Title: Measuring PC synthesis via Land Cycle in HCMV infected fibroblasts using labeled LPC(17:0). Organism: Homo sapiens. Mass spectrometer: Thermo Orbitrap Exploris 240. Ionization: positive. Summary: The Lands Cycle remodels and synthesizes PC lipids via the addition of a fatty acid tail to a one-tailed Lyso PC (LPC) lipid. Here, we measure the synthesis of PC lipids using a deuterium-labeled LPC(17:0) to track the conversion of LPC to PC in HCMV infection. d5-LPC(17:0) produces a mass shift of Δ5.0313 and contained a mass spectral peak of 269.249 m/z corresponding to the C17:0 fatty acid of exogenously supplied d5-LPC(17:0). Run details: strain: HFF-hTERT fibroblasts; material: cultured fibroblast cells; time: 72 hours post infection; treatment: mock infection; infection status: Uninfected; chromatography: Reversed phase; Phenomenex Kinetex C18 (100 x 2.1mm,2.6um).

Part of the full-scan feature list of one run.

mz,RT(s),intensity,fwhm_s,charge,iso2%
568.5345,500,2.9e5,5,1,-
325.2737,500,2.0e5,12,-,-
726.6406,500,9.6e4,3,-,-
800.5545,500,8.7e4,7,-,-
673.6504,500,8.0e4,4,-,-
778.5735,501,2.6e5,7,1,-
582.5821,501,2.1e5,4,1,-
668.6185,501,1.2e5,7,1,-
581.5142,501,9.8e4,4,-,-
1164.8323,501,8.3e4,5,1,-
619.4699,501,6.6e4,3,-,-
731.6734,501,5.8e4,3,-,-
644.5967,501,5.5e4,5,-,-
647.5024,501,5.0e4,5,-,-
799.6401,502,2.6e5,16,-,-
842.6536,502,1.8e5,15,-,-
1150.8193,502,1.6e5,4,1,-
1172.7999,502,1.6e5,3,1,-
897.6346,502,1.5e5,9,-,-
836.1689,502,1.4e5,4,-,-
920.6435,502,1.3e5,9,-,-
795.6098,502,1.0e5,7,-,-
640.5878,502,9.2e4,5,-,-
641.5891,502,8.7e4,7,-,-
327.2894,502,8.5e4,10,-,-
332.3208,502,7.6e4,6,-,-
660.5558,502,7.3e4,4,-,-
965.6252,502,7.2e4,11,-,-
565.5110,502,6.9e4,6,-,-
1039.6271,502,5.6e4,6,-,-
903.6538,502,4.2e5,10,1,15
809.6719,502,2.7e5,14,-,-
641.5120,502,2.3e5,8,-,-
792.5888,502,1.9e5,4,1,-
632.5982,502,1.3e5,4,-,-
851.6372,502,1.0e5,9,-,-
858.6826,502,9.5e4,17,-,-
893.6259,502,8.5e4,11,-,-
462.1466,502,8.2e4,24,-,-
674.5046,502,4.7e4,6,-,-
763.6298,502,4.2e4,10,-,-
410.3477,502,4.2e4,5,-,-
786.6819,503,3.3e5,4,-,-
720.6507,503,2.2e5,6,1,-
759.6089,503,1.2e5,5,-,-
971.6407,503,1.1e5,9,1,-
776.5442,503,9.1e4,16,1,-
878.6638,503,8.4e4,13,-,-
737.5853,503,6.0e4,6,-,-
789.5433,503,5.2e4,8,-,-
636.5567,504,3.2e5,8,1,-
771.6093,504,2.0e5,8,-,-
879.6669,504,9.1e4,14,-,-
850.6291,504,8.5e4,12,-,-
426.3193,504,5.5e4,5,-,-
507.3655,504,4.5e4,6,-,-
635.4649,504,3.7e5,5,1,-
641.5463,504,3.2e5,5,-,-
576.5715,504,2.6e5,4,1,-
597.5090,504,2.4e5,4,1,-
601.5209,504,1.6e5,9,1,-
687.4780,504,1.5e5,4,1,-
648.5560,504,1.4e5,6,1,-
358.3680,504,6.5e4,26,-,-
654.5789,504,5.0e4,4,-,-
636.5920,505,3.0e5,5,1,-
830.6523,505,2.3e5,13,-,-
1215.9912,505,1.9e5,4,1,-
594.5822,505,1.7e5,4,1,-
696.6144,505,1.5e5,4,-,-
693.5646,505,1.3e5,4,-,-
688.6086,505,1.1e5,4,1,-
1000.7657,505,1.1e5,4,-,-
399.3379,505,7.3e4,12,-,-
772.7024,505,5.9e4,4,-,-
677.4493,505,5.3e4,3,-,-
883.6945,505,4.7e4,8,-,-
737.7131,506,8.8e4,4,-,-
616.5629,506,7.9e4,4,-,-
732.6501,506,7.4e4,6,-,-
653.5119,506,7.3e4,9,-,-
797.6707,506,5.0e4,7,-,-
713.6807,506,2.3e5,6,1,-
634.5432,506,2.1e5,7,1,-
791.5632,506,1.1e5,22,-,-
913.8180,506,9.3e4,4,-,-
538.1633,506,4.0e4,14,-,-
629.5875,507,3.6e5,8,1,-
589.5191,507,3.3e5,6,1,20
744.5902,507,3.2e5,8,1,-
861.6807,507,1.1e5,9,-,-
594.5501,507,9.7e4,6,-,-
591.5715,507,9.3e4,4,-,-
776.6442,507,9.0e4,14,-,-
830.7079,507,8.6e4,5,-,-
596.5270,507,8.5e4,3,-,-
666.6028,507,8.1e4,5,-,-
806.6055,507,7.9e4,9,-,-
890.6634,507,7.1e4,11,-,-
675.6658,507,5.7e4,3,-,-
447.3468,507,5.7e4,12,-,-
625.5398,507,4.9e4,5,-,-
481.4251,507,4.3e5,6,1,-
866.6629,507,3.0e5,13,1,-
663.4952,507,1.2e5,5,1,-
899.8029,507,1.2e5,3,-,-
669.5787,507,1.1e5,4,-,-
796.6661,507,9.8e4,12,-,-
780.6700,507,8.5e4,3,-,-
781.5749,507,6.8e4,14,-,-
788.5519,507,6.3e4,4,-,-
556.5345,507,5.9e4,3,-,-
752.6579,507,5.6e4,5,-,-
822.5994,508,1.2e5,7,1,-
826.5693,508,6.0e4,7,-,-
602.5871,509,4.4e5,6,1,11
775.6405,509,2.8e5,14,-,-
313.2737,509,2.3e5,9,-,-
811.6669,509,2.2e5,10,1,-
783.6095,509,1.9e5,9,-,-
656.6180,509,1.3e5,5,1,-
824.6497,509,1.1e5,6,-,-
653.5881,509,7.3e4,7,-,-
737.6816,509,5.0e4,3,-,-
724.6457,509,4.1e4,4,-,-
620.5979,509,3.6e5,7,1,-
790.5601,509,1.7e5,23,-,-
804.5888,509,1.3e5,8,-,-
721.7187,509,1.2e5,6,-,-
628.5865,509,8.4e4,4,-,-
862.6860,509,6.8e4,5,-,-
908.6444,509,4.3e4,6,-,-
813.6203,510,1.2e5,4,-,-
607.4697,510,7.4e4,4,-,-
871.6948,510,6.5e4,16,-,-
1174.8155,510,4.7e4,3,-,-
212.2009,510,4.1e4,5,-,-
846.6798,511,2.7e5,5,1,-
824.6982,511,2.6e5,4,1,-
854.6633,511,2.4e5,16,-,-
1152.8323,511,7.9e4,4,1,-
652.6715,511,6.9e4,4,-,-
763.7290,511,3.7e5,6,1,17
791.6913,511,1.5e5,9,-,-
818.1885,511,1.2e5,6,1,59
550.6284,511,5.3e4,4,-,-
789.5427,511,4.4e4,16,-,-
795.6095,511,4.0e4,5,-,-
782.6061,512,3.3e5,10,-,-
684.5901,512,2.4e5,4,1,-
380.3523,512,1.2e5,6,-,-
756.6354,512,9.5e4,6,-,-
973.6575,512,7.2e4,8,1,-
967.6391,512,4.4e4,4,-,-
906.2596,512,4.2e4,6,-,-
225.0429,512,4.0e4,11,-,-
749.7135,512,9.1e4,5,-,-
899.6526,512,4.9e4,10,-,-
905.6692,513,2.1e5,9,1,-
641.5880,513,1.7e5,4,-,-
725.6817,513,9.9e4,4,-,-
895.6403,513,6.0e4,11,1,-
805.5914,513,5.9e4,8,-,-
580.5378,513,5.3e4,4,-,-
642.5166,513,5.1e4,4,-,-
872.6981,513,4.4e4,9,-,-
646.5430,514,1.2e5,6,1,-
792.5894,514,1.1e5,8,1,-
638.5170,514,1.1e5,4,-,-
666.5500,514,6.9e4,3,-,-
621.5363,514,5.4e4,3,-,-
332.3208,514,2.6e5,5,-,-
339.2893,514,2.5e5,5,1,-
330.3052,514,2.0e5,4,-,-
740.6574,514,1.8e5,4,1,-
855.6664,514,1.7e5,16,-,-
596.5977,514,1.6e5,4,1,-
687.6662,514,1.5e5,4,1,-
745.6884,514,1.3e5,4,1,-
659.6350,514,1.0e5,4,-,-
600.5603,514,9.4e4,4,-,-
595.5295,514,8.9e4,4,-,-
892.6800,514,8.0e4,19,-,-
616.5810,514,7.4e4,3,-,-
1164.8344,514,6.1e4,3,1,-
596.5334,514,5.7e4,3,-,-
766.6524,514,5.1e4,4,-,-
488.3008,514,4.6e4,25,-,-
682.6344,515,2.6e5,4,1,-
654.6032,515,1.8e5,4,1,-
800.6530,515,1.5e5,18,-,-
764.6384,515,1.4e5,33,-,-
859.6949,515,1.3e5,12,-,-
633.4855,515,1.1e5,4,-,-
661.5182,515,9.5e4,4,-,-
825.6560,515,8.4e4,9,-,-
754.6715,515,7.6e4,3,1,-
661.5948,515,6.6e4,4,-,-
848.6528,515,6.0e4,17,-,-
656.5629,515,5.8e4,3,-,-
